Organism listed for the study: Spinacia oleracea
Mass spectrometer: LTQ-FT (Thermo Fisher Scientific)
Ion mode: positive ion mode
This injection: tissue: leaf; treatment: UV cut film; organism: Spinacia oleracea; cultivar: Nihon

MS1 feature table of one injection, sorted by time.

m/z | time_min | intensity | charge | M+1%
1065.313 | 6.77 | 4.8e4 | - | -
1105.676 | 6.77 | 4.3e4 | - | -
458.187 | 6.80 | 9.4e5 | 1 | 17
800.304 | 6.80 | 2.8e5 | 1 | 35
1142.421 | 6.80 | 1.3e5 | 1 | 65
231.134 | 6.80 | 1.1e5 | - | -
552.852 | 6.80 | 6.4e4 | - | -
921.405 | 6.80 | 4.2e4 | - | -
552.865 | 6.80 | 3.3e4 | - | -
614.295 | 6.80 | 3.3e4 | - | -
620.240 | 6.83 | 3.7e4 | - | -
325.113 | 6.89 | 4.1e5 | 1 | 13
649.219 | 6.89 | 1.1e5 | - | -
487.166 | 6.89 | 5.5e4 | 1 | 21
1027.358 | 6.92 | 8.3e4 | 1 | 38
1369.475 | 6.92 | 5.3e4 | 1 | 54
523.188 | 6.95 | 3.3e4 | - | -
685.241 | 6.98 | 2.2e5 | 1 | 26
343.124 | 6.98 | 1.4e5 | 1 | 11
667.230 | 6.98 | 8.9e4 | 1 | 24
1189.412 | 6.98 | 5.4e4 | 1 | 48
505.177 | 6.98 | 5.2e4 | 1 | 17
847.295 | 7.01 | 5.9e4 | 1 | 35
723.197 | 7.05 | 1.1e5 | 1 | 29
360.150 | 7.05 | 7.7e4 | 1 | 15
702.268 | 7.05 | 7.5e4 | 1 | 25
381.080 | 7.08 | 1.3e5 | 1 | 12
263.017 | 7.08 | 3.4e4 | - | -
235.181 | 7.11 | 4.1e4 | - | -
287.124 | 7.14 | 2.6e5 | 1 | 12
629.241 | 7.14 | 1.9e5 | 1 | 22
677.181 | 7.14 | 1.3e5 | 1 | 25
335.064 | 7.14 | 7.5e4 | - | -
839.235 | 7.17 | 3.8e4 | - | -
791.294 | 7.17 | 3.6e4 | - | -
543.133 | 7.19 | 1.3e5 | 1 | 18
522.204 | 7.19 | 6.1e4 | 1 | 18
348.071 | 7.26 | 4.6e5 | 1 | 9
664.118 | 7.26 | 2.3e5 | - | -
255.098 | 7.26 | 6.7e4 | - | -
614.277 | 7.34 | 3.2e4 | - | -
278.573 | 7.34 | 3.2e4 | 2 | 18
307.084 | 7.40 | 2.6e5 | 1 | 3
613.160 | 7.40 | 1.3e5 | 1 | 20
460.203 | 7.40 | 1.0e5 | 1 | 15
478.142 | 7.40 | 7.7e4 | 2 | 41
307.585 | 7.40 | 4.7e4 | - | -
360.150 | 7.49 | 3.9e4 | 1 | 18
235.181 | 7.52 | 5.2e4 | 1 | 14
235.181 | 7.66 | 5.0e4 | 1 | 19
308.091 | 7.86 | 5.7e4 | 1 | 11
235.181 | 8.55 | 5.0e4 | - | -
308.091 | 8.93 | 3.6e4 | - | -
235.181 | 8.99 | 5.3e4 | - | -
307.084 | 9.14 | 5.9e4 | 1 | 5
235.181 | 9.29 | 4.8e4 | 1 | 18
235.181 | 9.72 | 5.3e4 | - | -
235.181 | 9.85 | 4.4e4 | - | -
348.071 | 10.38 | 3.2e5 | - | -
235.181 | 10.43 | 4.6e4 | 1 | 21
308.091 | 10.47 | 1.5e5 | 1 | 11
500.119 | 10.47 | 3.2e4 | 1 | 17
235.181 | 10.56 | 4.6e4 | - | -
428.576 | 10.65 | 4.9e4 | - | -
332.562 | 10.65 | 4.9e4 | - | -
330.119 | 10.65 | 4.1e4 | - | -
524.590 | 10.65 | 3.2e4 | - | -
235.181 | 10.89 | 4.6e4 | 1 | 19
235.181 | 11.13 | 4.8e4 | - | -
278.573 | 11.89 | 1.3e5 | - | -
235.181 | 11.98 | 5.0e4 | - | -
332.134 | 12.04 | 5.0e4 | - | -
307.083 | 12.12 | 1.9e6 | 1 | 1
613.160 | 12.12 | 9.4e5 | 1 | 23
307.585 | 12.12 | 3.2e5 | - | -
308.082 | 12.12 | 1.5e5 | - | -
153.542 | 12.12 | 6.7e4 | - | -
235.181 | 12.12 | 6.4e4 | 1 | 15
691.032 | 12.12 | 6.0e4 | - | -
614.253 | 12.12 | 6.0e4 | - | -
552.832 | 12.12 | 4.9e4 | - | -
308.085 | 12.12 | 4.3e4 | - | -
502.577 | 12.12 | 3.6e4 | - | -
425.258 | 12.12 | 3.5e4 | - | -
394.882 | 12.12 | 3.4e4 | - | -
1105.642 | 12.12 | 3.4e4 | - | -
403.097 | 12.12 | 3.4e4 | - | -
1382.033 | 12.12 | 3.4e4 | - | -
330.060 | 12.17 | 8.8e4 | - | -
235.181 | 12.32 | 4.8e4 | - | -
245.077 | 12.41 | 4.5e4 | 1 | 10
398.202 | 12.48 | 4.4e4 | - | -
346.055 | 12.51 | 4.0e4 | - | -
235.180 | 12.51 | 3.5e4 | - | -
348.071 | 12.60 | 4.3e4 | - | -
235.180 | 12.63 | 5.6e4 | - | -
182.081 | 12.71 | 4.8e4 | 1 | 13
182.081 | 12.71 | 4.4e4 | 1 | 14
173.128 | 12.88 | 3.2e4 | - | -
268.104 | 12.97 | 9.9e5 | 1 | 9
